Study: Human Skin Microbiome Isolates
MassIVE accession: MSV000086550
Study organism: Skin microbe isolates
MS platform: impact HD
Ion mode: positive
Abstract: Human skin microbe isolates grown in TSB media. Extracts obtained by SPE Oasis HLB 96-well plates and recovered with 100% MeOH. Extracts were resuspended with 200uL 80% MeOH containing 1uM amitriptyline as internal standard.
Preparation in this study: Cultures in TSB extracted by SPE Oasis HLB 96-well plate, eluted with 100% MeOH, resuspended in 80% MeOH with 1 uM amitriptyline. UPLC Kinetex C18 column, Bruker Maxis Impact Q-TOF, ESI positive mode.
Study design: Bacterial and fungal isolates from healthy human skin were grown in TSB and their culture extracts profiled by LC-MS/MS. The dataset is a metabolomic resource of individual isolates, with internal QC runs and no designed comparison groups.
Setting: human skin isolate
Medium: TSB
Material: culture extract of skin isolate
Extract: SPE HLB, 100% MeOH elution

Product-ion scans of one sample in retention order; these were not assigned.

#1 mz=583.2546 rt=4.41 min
70.0264:8 102.0216:3 110.0392:10 120.0491:4 127.0560:3 129.0741:11 136.0463:5 143.0551:3 155.0516:4 169.1097:6 171.0517:5 226.1359:5 251.1029:22 252.1072:8 263.1231:10 266.1477:3 284.1018:4 304.1086:5 326.1595:3 343.1190:50 344.1216:11 345.1253:5 402.1693:4 417.2065:3 495.1980:18 496.2055:7 509.2165:8 553.2051:4 555.2294:5 558.0152:6 565.2489:6 566.2346:8 567.2344:4 568.2299:21 569.2307:9 583.2540:100

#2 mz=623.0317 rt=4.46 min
125.9622:5 269.9218:5 287.9351:4 289.9296:8 290.9130:4 291.9252:5 329.9475:5 331.9435:12 333.9387:5 351.9498:9 353.9462:5 373.9575:4 393.9623:27 395.9586:5 413.9699:16 415.9664:13 455.9822:22 457.9791:7 475.9902:25 477.9847:39 478.9865:4 540.0037:100 541.0079:10 558.0156:34 623.0315:93

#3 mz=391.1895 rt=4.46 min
70.0274:8 110.0384:7 116.0376:4 119.0194:4 120.0508:4 129.0726:5 130.9716:7 141.0381:4 147.0529:4 149.1041:4 154.9896:11 195.0252:4 195.0591:5 197.1088:11 210.0567:4 211.0580:23 212.0647:4 227.0540:8 228.0638:7 303.0930:4 318.1157:9 335.1316:27 336.1255:8 337.1285:4 359.1589:49 360.1622:13 374.1827:68 375.1843:27 389.2113:17 391.1907:100

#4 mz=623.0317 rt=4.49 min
125.9630:4 269.9214:6 287.9341:5 289.9301:8 290.9134:4 291.9254:4 311.9358:4 329.9486:4 331.9419:13 333.9406:4 351.9499:10 352.9350:4 353.9449:5 373.9561:4 393.9633:24 395.9588:4 413.9695:15 415.9663:14 455.9821:21 457.9789:7 475.9885:23 477.9852:42 540.0036:100 541.0050:10 558.0144:33 623.0314:92

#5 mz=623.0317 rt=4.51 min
269.9225:5 287.9335:5 289.9292:6 290.9145:4 331.9425:12 333.9390:4 351.9500:9 353.9453:4 373.9559:4 393.9627:24 395.9594:5 413.9692:14 415.9657:14 455.9825:19 457.9778:6 475.9878:24 477.9847:35 540.0031:100 541.0063:9 558.0148:34 623.0312:87

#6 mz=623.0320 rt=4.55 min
269.9218:5 289.9289:6 291.9260:4 331.9430:11 333.9400:4 351.9501:8 352.9363:4 373.9547:5 393.9630:22 413.9695:14 415.9648:13 455.9823:20 457.9780:6 475.9895:20 477.9857:37 540.0041:100 541.0062:10 558.0147:33 623.0311:98

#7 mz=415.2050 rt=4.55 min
91.0196:5 103.0215:1 104.0293:1 105.0367:1 107.0538:9 108.0575:1 110.0403:1 117.0398:3 119.0552:100 120.0588:15 133.0358:2 134.0409:1 135.0522:15 136.0551:3 343.1764:1

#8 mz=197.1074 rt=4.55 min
70.0274:31 72.0427:16 76.9998:4 95.0169:6 95.0494:4 98.0261:40 100.0431:12 107.0279:4 111.9958:6 112.9641:4 116.9534:5 120.9978:13 124.0825:59 124.9878:6 125.0410:4 126.0123:4 126.0492:4 137.0433:8 141.1119:22 153.0395:25 154.0468:100 155.0541:4 169.1107:33 180.0777:6 195.0942:5 197.1073:58

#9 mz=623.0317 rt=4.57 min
125.9621:4 269.9223:6 287.9350:5 289.9308:7 290.9144:5 291.9245:4 309.9401:4 311.9364:4 329.9478:5 331.9426:14 333.9394:5 351.9511:9 353.9460:5 373.9562:5 391.9688:4 393.9634:25 395.9577:5 413.9703:17 415.9663:16 455.9836:21 457.9786:6 475.9888:25 477.9849:41 478.9804:4 540.0040:100 541.0066:10 558.0151:34 559.0165:4 623.0318:83

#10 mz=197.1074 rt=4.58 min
70.0269:25 72.0436:14 82.0285:3 95.0153:26 96.0182:4 98.0263:44 98.9420:4 100.0421:15 109.0448:5 111.9945:7 121.0003:29 124.0825:39 126.0476:4 137.0448:7 138.0274:4 141.1112:22 149.0366:7 152.0794:5 153.0413:15 154.0482:100 155.0544:10 169.1096:37 180.0796:5 197.1065:39

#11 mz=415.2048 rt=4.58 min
91.0195:5 103.0209:1 104.0290:2 107.0532:12 108.0562:1 111.0116:1 115.0229:2 117.0381:3 119.0553:100 120.0588:18 121.0608:2 129.0279:1 133.0367:2 135.0527:11 136.0564:1 148.9881:2 303.1342:2 375.1931:1

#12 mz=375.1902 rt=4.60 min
126.9922:2 138.9930:2 149.0697:1 150.9953:1 153.0114:2 154.9907:5 179.0302:10 180.0330:1 194.0535:3 195.0629:5 211.0590:19 212.0623:3 287.0963:4 302.1209:7 303.1245:2 315.1305:3 319.1241:11 320.1295:3 343.1628:69 344.1659:20 345.1639:4 358.1868:100 359.1903:27 360.1860:6 375.1900:96

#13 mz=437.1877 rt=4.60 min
70.0272:3 84.0076:3 84.0452:3 110.0405:5 115.0578:3 120.0508:5 129.0724:8 130.0361:2 130.9721:3 135.0875:3 136.0514:4 139.0830:3 148.9853:3 167.0026:3 181.0739:2 183.1274:3 189.1413:5 203.1566:5 205.1750:2 211.1312:2 229.1393:3 240.1106:2 266.1422:3 274.1389:2 278.1686:2 303.1042:6 371.1954:3 375.1931:6 397.1737:100 398.1744:19 399.1703:3 400.1764:3 415.1865:20 416.1880:7 435.2645:6 437.1877:85

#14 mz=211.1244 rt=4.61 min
70.0266:53 85.0035:10 86.0619:30 92.9852:4 98.0264:77 98.9426:5 110.0301:5 114.0602:28 121.0048:10 127.0592:11 130.9729:8 138.0996:64 139.1034:5 140.1163:5 148.9863:8 150.0403:4 153.0403:14 154.0483:100 155.0528:6 155.1299:9 165.1141:6 166.0993:11 167.1303:5 183.1260:32 184.1272:6 194.0984:5 197.1059:6 211.1236:82

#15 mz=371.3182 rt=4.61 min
84.0450:12 85.0483:1 126.9920:1 129.0732:7 130.0577:13 130.9739:2 138.9935:1 147.0862:6 148.9858:1 149.0707:1 154.9919:3 179.0298:8 194.0538:1 195.0632:4 211.0588:18 268.2485:1 287.0989:3 302.1201:7 315.1317:2 319.1247:12 343.1627:63 344.1673:3 358.1865:100 359.1899:3 371.3170:3

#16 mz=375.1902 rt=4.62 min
126.9915:2 130.9737:1 138.9935:2 149.0694:1 150.9959:1 153.0123:2 154.9906:5 179.0298:10 180.0323:2 194.0543:2 195.0621:5 211.0589:21 212.0621:4 287.0964:4 302.1207:8 303.1217:2 315.1301:2 319.1246:11 320.1275:3 343.1623:67 344.1660:18 345.1642:4 358.1866:98 359.1904:29 360.1866:6 375.1898:100

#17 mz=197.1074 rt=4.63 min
70.0266:53 72.0423:12 92.9857:6 92.9999:4 95.0149:10 98.0263:68 98.9407:6 100.0433:10 111.9974:4 112.9586:4 116.9549:5 120.9993:12 124.0825:58 126.0479:7 130.9737:6 137.0434:6 141.1103:17 153.0399:23 154.0479:100 155.0525:7 169.1101:42 180.0767:5 195.0948:7 197.1071:49

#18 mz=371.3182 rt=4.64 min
84.0447:17 85.0668:1 112.0452:1 126.9933:1 129.0734:11 130.0581:14 130.9739:2 131.0592:2 138.9938:2 147.0860:6 148.9876:2 149.0701:2 154.9920:3 165.0683:1 179.0296:10 194.0541:2 195.0625:6 197.0418:1 211.0591:16 263.0610:2 287.0956:4 302.1213:8 315.1273:2 319.1247:10 343.1625:71 344.1651:2 358.1863:100 359.1881:4 371.3179:5

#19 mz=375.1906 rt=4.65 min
70.0258:2 84.0442:5 98.9416:2 129.0746:2 130.0582:4 130.9726:6 131.0622:3 138.9947:2 147.0559:2 148.9853:3 149.0685:2 150.9956:3 154.9899:5 161.0690:2 163.0883:1 179.0303:13 180.0399:2 195.0609:6 205.0208:2 211.0587:21 212.0631:6 213.0545:2 223.0291:4 287.0988:4 302.1225:8 303.1220:2 318.2290:2 319.1249:8 321.1228:2 343.1617:72 344.1655:23 345.1653:4 358.1864:96 359.1895:23 360.1903:5 375.1908:100

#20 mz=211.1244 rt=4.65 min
70.0267:64 86.0608:30 87.0634:7 98.0264:76 99.0287:5 111.9958:10 112.9601:5 114.0605:32 125.0426:5 127.0586:9 130.0374:20 137.0827:5 138.0999:82 139.1025:7 145.0406:5 148.9852:5 153.0386:11 154.0487:100 155.0516:5 155.1283:14 166.0985:10 167.0341:8 183.1266:38 194.0996:6 209.1336:6 211.1241:77

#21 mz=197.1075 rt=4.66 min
70.0268:47 72.0423:18 92.9873:4 95.0176:5 98.0256:35 98.9421:5 100.0428:18 111.9973:5 120.9989:10 124.0822:42 124.9869:4 137.0410:3 141.1104:10 153.0409:13 154.0482:100 155.0515:5 169.1097:26 180.0800:5 197.1072:38

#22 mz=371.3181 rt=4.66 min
69.0329:1 84.0450:100 85.0481:10 95.0508:3 112.0441:3 129.0746:14 130.0573:73 130.9727:4 131.0602:8 147.0860:28 148.0914:1 148.9871:3 166.9966:2 168.9932:1 179.0324:2 195.0631:1 211.0607:2 211.1244:2 223.0294:3 242.2326:3 246.9720:2 282.2644:2 308.2841:6 319.1223:2 343.1664:8 358.1860:16 371.3155:12

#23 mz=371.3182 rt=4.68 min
84.0453:100 85.0482:8 85.0660:2 110.0401:4 123.0844:2 129.0732:13 130.0570:49 130.9729:8 131.0608:4 147.0859:14 148.9860:7 151.1211:2 211.0560:2 223.0292:5 308.2823:5 309.2934:2 343.1749:2 358.1899:5 371.3173:15

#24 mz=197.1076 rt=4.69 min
70.0263:21 72.0425:8 98.0266:40 98.9450:4 100.0431:5 111.9971:3 113.0387:3 121.0012:3 124.0825:44 137.0435:5 141.1113:9 148.9892:3 153.0401:16 154.0482:100 155.0524:4 169.1097:20 180.0804:5 195.0913:5 197.1081:24

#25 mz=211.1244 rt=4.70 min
70.0265:57 72.0060:10 86.0611:21 91.0209:4 92.9850:5 98.0259:45 99.0293:5 110.0311:7 112.9586:5 114.0598:24 130.9747:7 138.1001:54 139.1056:9 140.1162:4 153.0392:13 154.0483:100 155.0553:5 155.1279:10 166.0974:7 166.9949:4 169.0717:4 183.1275:22 185.0481:4 194.0972:8 209.1076:5 209.1328:6 211.1232:66

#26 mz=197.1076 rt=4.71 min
70.0268:43 72.0433:21 96.0146:4 98.0266:61 98.9439:8 100.0436:6 105.0005:6 111.9931:5 119.0205:4 124.0835:46 134.0317:4 137.0429:7 141.1116:12 152.0844:4 153.0406:11 154.0484:100 155.0507:11 169.1091:33 180.0763:6 197.1069:43

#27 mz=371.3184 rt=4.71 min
84.0451:100 85.0490:7 86.0589:4 95.0513:5 102.0232:3 109.0348:3 129.0731:7 130.0574:44 130.9720:14 131.0612:6 147.0862:21 148.9859:7 176.9912:2 211.0555:2 223.0315:6 308.2871:6 313.1179:3 358.1863:4 371.3159:12

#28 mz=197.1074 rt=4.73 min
70.0265:66 72.0426:17 77.0007:8 95.0152:5 98.0271:53 98.9423:7 99.0289:5 100.0407:11 105.0010:10 109.0578:5 111.9944:6 116.9539:5 119.0168:5 124.0828:52 125.0426:7 126.0123:6 141.1120:15 152.0795:5 153.0423:16 154.0472:100 155.0527:11 169.1095:39 170.1144:5 180.0814:6 197.1072:50

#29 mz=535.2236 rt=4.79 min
70.0266:7 84.0449:3 102.0212:3 120.0487:4 129.0731:11 130.9695:7 148.9851:5 166.0600:3 181.0764:5 226.1368:7 227.0859:3 233.0864:4 240.1205:4 263.1202:9 264.1282:4 335.1407:3 351.1191:4 352.2097:3 355.1874:4 369.1330:5 387.1475:5 405.1549:23 406.1575:5 423.1681:19 443.1720:23 444.1734:5 444.1960:5 445.1762:6 461.1823:100 462.1868:31 463.1838:8 479.1938:29 480.1989:6 532.3635:5 533.2981:3 533.3666:8

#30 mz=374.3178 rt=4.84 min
83.0487:1 109.0685:3 130.9730:11 148.9863:5 167.0016:3 223.0270:3 255.2158:100 256.2191:18 257.2258:2 358.1808:2 374.3142:2
